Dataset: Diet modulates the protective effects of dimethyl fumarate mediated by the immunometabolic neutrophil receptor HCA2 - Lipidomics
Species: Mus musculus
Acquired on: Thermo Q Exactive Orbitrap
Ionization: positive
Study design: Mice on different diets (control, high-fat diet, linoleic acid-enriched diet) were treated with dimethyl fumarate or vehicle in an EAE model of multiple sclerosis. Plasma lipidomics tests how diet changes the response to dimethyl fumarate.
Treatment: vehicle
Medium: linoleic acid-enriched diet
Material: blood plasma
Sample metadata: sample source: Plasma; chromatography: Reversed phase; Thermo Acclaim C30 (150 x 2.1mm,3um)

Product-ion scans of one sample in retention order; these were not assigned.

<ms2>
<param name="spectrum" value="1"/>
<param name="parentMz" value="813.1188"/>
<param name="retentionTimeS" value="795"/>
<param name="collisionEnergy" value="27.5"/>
<mz>86.0967 146.9822 184.0740 185.0772 629.5373</mz>
<intensity>6 8 100 7 2</intensity>
</ms2>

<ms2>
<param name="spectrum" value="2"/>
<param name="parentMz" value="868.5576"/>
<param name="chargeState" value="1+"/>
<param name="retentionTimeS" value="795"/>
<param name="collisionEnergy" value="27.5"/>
<mz>86.0969 91.9507 146.9820 184.0743 553.5136 605.5580 625.2250 627.5336 751.5211 810.5988</mz>
<intensity>49 89 100 60 27 25 24 90 48 39</intensity>
</ms2>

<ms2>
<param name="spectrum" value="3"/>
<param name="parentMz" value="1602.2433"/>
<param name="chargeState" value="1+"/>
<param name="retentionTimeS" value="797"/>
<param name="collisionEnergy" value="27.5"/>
<mz>124.9996 184.0739 185.0773 788.6172</mz>
<intensity>3 100 5 2</intensity>
</ms2>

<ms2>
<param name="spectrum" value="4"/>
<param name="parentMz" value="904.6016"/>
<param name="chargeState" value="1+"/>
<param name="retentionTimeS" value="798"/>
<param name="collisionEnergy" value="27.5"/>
<mz>86.0967 91.9497 95.0859 146.9822 493.2690 631.5681 653.5496 653.6622 777.5421 836.6161</mz>
<intensity>33 4 3 100 4 26 83 3 37 28</intensity>
</ms2>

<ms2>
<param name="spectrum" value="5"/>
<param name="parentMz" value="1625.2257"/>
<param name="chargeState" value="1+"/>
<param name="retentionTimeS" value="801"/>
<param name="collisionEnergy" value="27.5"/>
<mz>146.9823 184.0744 627.5291 653.5498 654.5614 751.5303 777.5400 778.5524 810.6056 836.6210</mz>
<intensity>100 44 59 66 38 32 26 31 31 29</intensity>
</ms2>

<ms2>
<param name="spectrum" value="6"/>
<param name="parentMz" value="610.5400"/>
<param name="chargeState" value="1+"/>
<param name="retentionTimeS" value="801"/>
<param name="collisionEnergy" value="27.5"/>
<mz>91.9530 299.2592 368.3146 455.1514 610.5416</mz>
<intensity>3 2 1 1 100</intensity>
</ms2>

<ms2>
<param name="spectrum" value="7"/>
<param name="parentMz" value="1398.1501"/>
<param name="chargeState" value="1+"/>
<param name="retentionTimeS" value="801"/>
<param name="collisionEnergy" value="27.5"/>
<mz>146.9821 467.2540 535.7711 605.5532 627.5346 628.5349 751.4052 751.5272 810.6014 1267.5156</mz>
<intensity>100 6 3 35 93 3 3 40 39 3</intensity>
</ms2>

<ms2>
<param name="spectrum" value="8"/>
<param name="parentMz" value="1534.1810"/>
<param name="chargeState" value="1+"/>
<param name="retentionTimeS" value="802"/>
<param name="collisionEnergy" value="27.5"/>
<mz>125.0004 184.0738 185.0770 208.8883 242.3293 458.3923 652.1483 778.6139 867.6271 992.7202</mz>
<intensity>6 100 6 4 4 4 4 5 5 4</intensity>
</ms2>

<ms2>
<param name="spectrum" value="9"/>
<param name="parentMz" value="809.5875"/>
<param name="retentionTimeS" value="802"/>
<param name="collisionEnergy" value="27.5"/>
<mz>86.0967 91.9530 146.9822 184.0738 604.5355 624.5667 625.5812 626.5075 626.5765 750.5555</mz>
<intensity>50 21 100 56 18 8 7 24 55 16</intensity>
</ms2>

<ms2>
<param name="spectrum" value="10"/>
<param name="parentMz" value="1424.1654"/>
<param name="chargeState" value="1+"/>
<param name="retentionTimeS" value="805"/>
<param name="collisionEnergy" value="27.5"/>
<mz>100.9832 146.9824 497.4091 631.5668 653.5499 708.4485 777.5416 836.6151 1211.3822</mz>
<intensity>5 76 6 21 100 7 43 31 8</intensity>
</ms2>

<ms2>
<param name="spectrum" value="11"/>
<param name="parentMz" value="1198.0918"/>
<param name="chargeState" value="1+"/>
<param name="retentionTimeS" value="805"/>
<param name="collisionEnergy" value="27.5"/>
<mz>91.9500 146.9819 190.2129 610.4433 610.5422 611.5441 836.9701 1147.1248</mz>
<intensity>12 4 4 6 100 6 4 4</intensity>
</ms2>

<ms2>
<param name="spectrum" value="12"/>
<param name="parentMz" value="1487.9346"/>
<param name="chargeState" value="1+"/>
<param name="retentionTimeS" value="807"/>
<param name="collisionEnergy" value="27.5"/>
<mz>126.0553 186.0764 204.0872 232.8012 264.2702 617.6432 749.2778</mz>
<intensity>17 33 100 17 64 16 15</intensity>
</ms2>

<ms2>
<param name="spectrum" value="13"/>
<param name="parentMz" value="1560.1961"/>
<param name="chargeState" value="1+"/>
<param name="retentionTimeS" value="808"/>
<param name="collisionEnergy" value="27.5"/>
<mz>115.5572 125.6746 126.2721 139.8389 146.9446 146.9819 184.0742 283.8062 293.2024 914.4064</mz>
<intensity>6 7 7 6 8 7 100 10 9 15</intensity>
</ms2>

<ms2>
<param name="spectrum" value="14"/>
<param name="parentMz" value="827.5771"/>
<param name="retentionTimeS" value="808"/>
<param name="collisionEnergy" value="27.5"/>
<mz>86.0968 91.9510 162.9565 184.0740 185.0777 306.2833 326.8672 768.5048 786.0975 791.6194</mz>
<intensity>10 14 12 100 19 3 3 3 3 3</intensity>
</ms2>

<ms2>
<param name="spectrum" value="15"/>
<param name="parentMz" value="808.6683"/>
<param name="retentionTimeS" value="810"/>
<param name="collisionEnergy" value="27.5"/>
<mz>86.0967 91.9515 146.9822 184.0740 262.2538 264.2692 603.5346 625.5058 625.5756 749.5634</mz>
<intensity>47 15 100 65 45 42 15 20 34 7</intensity>
</ms2>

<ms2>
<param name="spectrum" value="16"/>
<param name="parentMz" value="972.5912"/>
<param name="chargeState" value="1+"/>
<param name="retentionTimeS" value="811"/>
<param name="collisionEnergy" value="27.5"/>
<mz>86.0968 91.9531 146.9824 309.2790 485.5681 560.5115 631.5660 653.5513 777.5328 836.6072</mz>
<intensity>30 72 77 13 11 11 27 100 33 37</intensity>
</ms2>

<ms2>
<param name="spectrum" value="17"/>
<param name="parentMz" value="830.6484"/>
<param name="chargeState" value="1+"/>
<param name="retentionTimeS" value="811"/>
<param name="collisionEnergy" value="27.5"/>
<mz>86.0969 91.9495 91.9557 184.0743 204.7769 294.3064 742.0699 830.6507</mz>
<intensity>1 4 1 3 1 1 1 100</intensity>
</ms2>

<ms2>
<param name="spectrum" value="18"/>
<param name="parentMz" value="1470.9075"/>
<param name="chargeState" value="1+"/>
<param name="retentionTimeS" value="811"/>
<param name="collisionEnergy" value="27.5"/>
<mz>126.0553 138.0556 144.0657 146.9825 186.0771 204.0870 263.8943 264.2690 618.6210 1060.6327</mz>
<intensity>29 21 20 15 66 100 15 90 23 16</intensity>
</ms2>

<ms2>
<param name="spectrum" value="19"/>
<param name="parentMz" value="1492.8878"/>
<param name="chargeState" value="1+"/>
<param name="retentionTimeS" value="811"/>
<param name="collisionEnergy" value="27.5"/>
<mz>212.1788 302.9149 949.6701 1117.7684 1185.7985 1189.8448</mz>
<intensity>6 6 8 7 100 7</intensity>
</ms2>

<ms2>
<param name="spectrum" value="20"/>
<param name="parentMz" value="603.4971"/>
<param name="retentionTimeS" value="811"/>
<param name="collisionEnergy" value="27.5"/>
<mz>75.9554 91.9512 211.8989 278.8367 603.4979</mz>
<intensity>25 68 21 23 100</intensity>
</ms2>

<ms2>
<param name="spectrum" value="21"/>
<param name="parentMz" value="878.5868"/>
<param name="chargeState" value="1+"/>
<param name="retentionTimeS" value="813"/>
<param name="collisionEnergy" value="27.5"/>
<mz>86.0966 91.9530 95.0861 146.9822 184.0736 467.2534 605.5519 627.5341 751.5290 810.6033</mz>
<intensity>34 7 3 100 4 4 27 76 36 30</intensity>
</ms2>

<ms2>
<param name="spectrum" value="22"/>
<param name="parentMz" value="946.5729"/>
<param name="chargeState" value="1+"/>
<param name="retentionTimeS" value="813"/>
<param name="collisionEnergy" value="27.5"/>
<mz>86.0967 91.9494 146.9821 259.2486 605.5483 627.5312 751.5240 810.5958 877.7239</mz>
<intensity>36 41 100 13 25 77 29 29 15</intensity>
</ms2>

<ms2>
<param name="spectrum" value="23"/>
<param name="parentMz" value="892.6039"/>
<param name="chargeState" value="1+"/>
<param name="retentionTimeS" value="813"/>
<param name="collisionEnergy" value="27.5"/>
<mz>86.0967 91.9493 146.9822 184.0742 316.9519 553.4743 627.5324 641.5477 751.5257 765.5380</mz>
<intensity>34 50 100 41 17 18 33 39 25 22</intensity>
</ms2>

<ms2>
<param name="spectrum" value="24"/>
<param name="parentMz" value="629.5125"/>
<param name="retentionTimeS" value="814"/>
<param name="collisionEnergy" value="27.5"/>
<mz>91.9469 91.9531 194.7693 262.2542 263.2566 264.2690 265.2726 280.2633 514.8653 629.5128</mz>
<intensity>20 64 10 70 52 38 37 12 13 100</intensity>
</ms2>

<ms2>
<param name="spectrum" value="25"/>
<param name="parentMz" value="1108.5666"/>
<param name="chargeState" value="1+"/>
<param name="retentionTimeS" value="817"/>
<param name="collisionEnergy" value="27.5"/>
<mz>86.0965 91.9509 146.9821 631.5599 653.5437 777.5402 836.6108 854.2513 856.0734 878.6916</mz>
<intensity>37 100 54 37 79 81 72 25 24 24</intensity>
</ms2>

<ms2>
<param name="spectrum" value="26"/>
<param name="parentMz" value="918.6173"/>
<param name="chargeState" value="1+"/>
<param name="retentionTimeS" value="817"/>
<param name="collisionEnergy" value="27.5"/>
<mz>86.0968 91.9495 91.9548 146.9821 172.0259 288.7732 653.5534 656.8785 826.4804 836.6111</mz>
<intensity>30 43 20 100 17 15 71 16 15 23</intensity>
</ms2>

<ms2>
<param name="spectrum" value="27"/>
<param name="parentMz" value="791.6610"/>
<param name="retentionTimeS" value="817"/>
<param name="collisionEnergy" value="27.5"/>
<mz>86.0968 91.9515 184.0739 185.0775 186.0784 187.0813 262.2537 263.2570 264.2686 265.2726</mz>
<intensity>3 6 100 31 19 2 13 8 7 4</intensity>
</ms2>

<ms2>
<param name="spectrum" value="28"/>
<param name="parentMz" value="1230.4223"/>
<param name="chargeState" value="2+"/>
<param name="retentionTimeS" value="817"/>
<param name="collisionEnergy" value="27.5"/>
<mz>328.4096 605.5629 653.5482 654.5535 777.5514 810.5984 811.6040 836.6227 841.1643 1569.5514</mz>
<intensity>30 39 76 35 64 65 36 100 35 39</intensity>
</ms2>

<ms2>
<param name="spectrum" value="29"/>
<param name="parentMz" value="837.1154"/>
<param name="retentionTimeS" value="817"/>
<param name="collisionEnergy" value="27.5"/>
<mz>86.0967 91.9534 95.0855 109.1018 146.9823 184.0746 631.5673 653.5491 654.5514 777.5464</mz>
<intensity>34 4 4 3 100 10 17 39 6 8</intensity>
</ms2>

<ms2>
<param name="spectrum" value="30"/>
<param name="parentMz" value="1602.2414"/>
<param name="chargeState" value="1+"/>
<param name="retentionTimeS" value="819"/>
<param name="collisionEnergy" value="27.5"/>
<mz>127.8985 172.4799 184.0739 192.6162 216.4635 404.7026 409.6826 584.2675 658.5896 1038.5603</mz>
<intensity>4 4 100 5 5 5 6 6 6 9</intensity>
</ms2>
